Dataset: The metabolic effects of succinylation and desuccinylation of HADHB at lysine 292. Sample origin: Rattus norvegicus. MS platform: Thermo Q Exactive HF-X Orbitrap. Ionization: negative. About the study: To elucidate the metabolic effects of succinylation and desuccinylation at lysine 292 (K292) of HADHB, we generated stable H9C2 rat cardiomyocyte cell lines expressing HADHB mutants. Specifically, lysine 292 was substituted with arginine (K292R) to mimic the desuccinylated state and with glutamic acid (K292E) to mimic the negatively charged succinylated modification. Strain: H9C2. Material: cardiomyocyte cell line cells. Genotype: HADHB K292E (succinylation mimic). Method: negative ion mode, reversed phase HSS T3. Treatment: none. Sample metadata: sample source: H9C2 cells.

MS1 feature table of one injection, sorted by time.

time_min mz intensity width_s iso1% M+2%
2.47 507.1565 5.1e5 8 - -
2.47 108.0194 4.4e5 7 - -
2.48 171.0116 3.5e6 8 - -
2.48 149.0087 2.4e6 7 - -
2.48 202.9955 2.3e6 8 - -
2.48 169.0162 1.3e6 6 - -
2.48 204.9930 9.5e5 7 - -
2.48 228.0414 8.6e5 5 - -
2.48 387.0266 4.4e5 10 - -
2.50 168.0185 1.7e6 6 - -
2.50 158.0810 1.4e6 16 - -
2.50 150.9879 7.4e5 5 - -
2.50 229.0372 5.8e5 5 - -
2.50 141.0910 4.9e5 9 - -
2.50 189.0764 4.5e5 5 - -
2.50 595.8898 4.4e5 13 - -
2.50 180.9888 4.2e5 11 - -
2.51 241.4781 5.2e5 15 - -
2.51 127.0503 4.4e5 14 - -
2.52 382.5503 3.0e6 27 - -
2.52 252.0878 6.6e5 6 - -
2.52 213.1492 4.9e5 11 - -
2.53 127.0388 2.6e6 18 13 32
2.53 205.0538 7.2e5 7 - -
2.53 293.1134 6.7e5 9 - -
2.53 544.8862 5.0e5 10 - -
2.53 252.9045 5.0e5 18 - -
2.53 618.9217 4.9e5 9 - -
2.53 162.8925 4.9e5 21 - -
2.55 391.5707 2.4e6 8 40 -
2.55 260.9757 1.6e6 57 - -
2.55 405.2133 9.1e5 4 - -
2.55 258.9133 8.0e5 31 - -
2.55 198.9748 7.9e5 64 - -
2.55 111.0439 7.3e5 18 - -
2.55 83.0491 4.9e5 26 - -
2.55 127.0003 4.7e5 25 - -
2.55 154.9191 4.6e5 19 - -
2.55 562.2348 4.5e5 4 - -
2.56 784.1463 3.9e6 8 36 -
2.56 316.4209 6.7e5 30 - -
2.56 504.9387 6.5e5 7 - -
2.56 297.9444 6.2e5 33 - -
2.56 119.0379 5.5e5 5 - -
2.57 249.0141 1.5e6 10 - -
2.57 189.0107 1.2e6 10 - -
2.57 209.9893 1.2e6 8 - -
2.57 85.0649 9.4e5 7 - -
2.57 452.1161 7.4e5 6 - -
2.57 143.0203 6.6e5 41 - -
2.57 298.9302 6.4e5 31 - -
2.57 314.9785 5.8e5 11 - -
2.57 110.8980 5.3e5 33 - -
2.57 253.0919 4.1e5 5 - -
2.58 211.0583 5.0e6 16 - -
2.58 101.0597 4.6e6 12 - -
2.58 187.0137 2.9e6 17 - -
2.58 96.9624 1.1e6 13 - -
2.58 153.0219 9.3e5 12 - -
2.58 164.8351 7.9e5 65 - -
2.58 157.0126 5.7e5 44 - -
2.58 194.9550 4.2e5 14 - -
2.60 160.8414 2.5e6 66 - -
2.60 162.8382 2.2e6 103 - -
2.60 119.9459 7.6e5 105 - -
2.60 236.0412 6.8e5 5 - -
2.60 306.9732 5.7e5 7 - -
2.60 227.0302 5.1e5 6 - -
2.60 272.0891 4.2e5 13 - -
2.61 782.1327 1.1e6 14 - -
2.61 178.9628 5.8e5 34 - -
2.61 387.0270 5.2e5 19 - -
2.61 330.1669 4.8e5 5 - -
2.61 234.8681 4.6e5 29 - -
2.61 180.0660 4.3e5 60 - -
2.62 236.9309 8.5e5 44 - -
2.62 138.1336 4.3e5 16 - -
2.62 293.0620 4.2e5 7 - -
2.63 390.5617 3.0e6 9 48 -
2.63 607.2927 2.3e6 5 47 -
2.63 434.1309 2.2e6 10 22 -
2.63 305.0225 1.3e6 51 - -
2.63 400.2199 7.7e5 5 - -
2.63 282.9558 6.7e5 21 - -
2.63 126.0299 4.2e5 30 - -
2.65 92.0243 8.1e5 8 - -
2.65 82.0286 6.4e5 11 - -
2.65 399.2723 5.2e5 5 - -
2.65 85.0033 4.6e5 5 - -
2.65 118.0398 4.4e5 12 - -
2.65 154.9345 4.4e5 6 - -
2.66 403.5547 4.6e6 25 - -
2.66 106.0397 2.9e6 4 - -
2.66 273.0547 1.4e6 5 - -
2.66 96.0080 1.0e6 4 - -
2.66 97.0397 9.1e5 4 - -
2.66 107.0238 7.6e5 6 - -
2.66 309.0312 6.0e5 6 - -
2.66 99.0189 5.0e5 14 - -
2.67 394.0572 2.3e6 5 - -
2.67 386.1135 1.1e6 5 - -
2.67 359.0776 8.2e5 8 - -
2.67 107.0353 6.8e5 5 - -
2.67 174.9458 6.0e5 50 - -
2.67 426.1441 5.2e5 8 - -
2.67 344.1814 5.0e5 8 - -
2.69 424.0845 6.0e5 7 - -
2.69 613.2581 6.0e5 4 - -
2.70 577.2788 3.9e6 5 31 -
2.70 119.0389 5.0e5 13 - -
2.71 316.1879 1.2e6 5 - -
2.72 188.0922 1.3e6 7 - -
2.72 110.0234 6.7e5 17 - -
2.72 579.0245 4.6e5 68 - -
2.74 404.0556 1.6e6 20 - -
2.74 138.0551 1.3e6 5 - -
2.74 219.1075 1.2e6 5 - -
2.74 454.5719 9.6e5 20 - -
2.74 280.9797 6.2e5 40 - -
2.75 771.3163 3.8e6 7 40 11
2.75 300.1926 9.5e5 5 - -
2.76 385.1538 1.9e6 6 29 -
2.76 385.1272 5.8e5 4 - -
2.77 793.2995 8.5e5 9 - -
2.77 172.0973 7.0e5 5 - -
2.77 210.9093 5.5e5 69 - -
2.79 232.9744 2.8e6 102 - -
2.79 422.1061 7.9e5 7 - -
2.79 404.5560 6.2e5 24 - -
2.79 121.0383 5.2e5 8 - -
2.80 229.2139 1.4e6 178 - -
2.80 184.8855 6.0e5 59 - -
2.80 148.9789 4.5e5 11 - -
2.80 659.2478 4.2e5 4 - -
2.81 218.1029 1.2e6 13 - -
2.81 399.5680 6.9e5 8 - -
2.81 273.1276 6.7e5 5 - -
2.82 860.3994 1.7e6 5 30 -
2.82 196.0102 1.4e6 8 - -
2.82 252.1005 8.8e5 4 - -
2.82 426.1304 6.4e5 16 - -
2.82 422.1589 6.1e5 19 - -
2.82 490.2309 5.2e5 3 - -
2.82 138.1337 4.9e5 78 - -
2.84 157.0494 2.0e6 11 - -
2.84 638.4221 1.5e6 5 36 -
2.84 201.0763 6.8e5 43 - -
2.84 257.2386 4.8e5 51 - -
2.85 137.0234 3.2e6 11 - -
2.85 385.2066 4.9e5 5 - -
2.86 404.1481 4.1e6 14 22 -
2.86 158.9379 4.5e5 48 - -
2.86 215.0324 4.1e5 61 - -
2.87 387.2239 7.4e5 8 - -
2.89 243.1708 1.8e6 5 - -
2.89 188.0380 1.0e6 8 - -
2.89 370.5802 7.0e5 14 - -
2.89 832.4591 4.6e5 3 - -
2.90 847.9371 9.1e5 5 111 -
2.90 657.2807 5.3e5 5 - -
2.91 96.9763 1.0e6 6 - -
2.91 368.1046 5.7e5 4 - -
2.91 352.1306 5.6e5 5 - -
2.92 468.2803 1.5e6 7 44 -
2.95 178.0504 3.6e6 7 - -
2.95 96.9624 6.9e5 20 - -
2.95 851.4456 5.9e5 5 - -
2.96 260.0960 1.5e6 6 - -
2.96 838.9688 1.4e6 6 97 -
2.96 208.9300 1.1e6 100 - -
2.96 755.4219 6.8e5 4 - -
2.96 253.2172 5.9e5 93 - -
2.96 576.9063 4.4e5 56 - -
2.97 159.0650 3.3e6 21 11 -
2.99 258.1347 4.8e5 5 - -
2.99 125.0597 4.2e5 44 - -
3.00 604.3569 1.6e6 5 49 -
3.00 179.0701 4.9e5 7 - -
3.00 338.9872 4.3e5 33 - -
3.01 109.0286 9.4e5 8 - -
3.01 210.0760 7.6e5 8 - -
3.01 210.9285 5.2e5 60 - -
3.02 429.2342 1.4e6 7 - -
3.02 85.0283 1.0e6 27 - -
3.02 405.1883 7.4e5 8 - -
3.02 417.2130 6.3e5 13 - -
3.02 692.3731 4.9e5 5 - -
3.04 141.0548 1.0e6 81 - -
3.04 252.0878 8.2e5 8 - -
3.04 464.2276 7.5e5 5 - -
3.04 592.7944 4.2e5 5 - -
3.04 197.8072 4.2e5 38 - -
3.05 145.0861 2.4e6 14 - -
3.06 186.1128 9.0e5 5 - -
3.06 984.3885 7.8e5 5 - -
3.06 708.3602 7.4e5 5 - -
3.07 491.6855 1.2e6 5 82 -
3.07 570.2780 9.4e5 5 - -
3.07 636.7795 5.1e5 4 - -
3.07 280.9928 4.8e5 5 - -
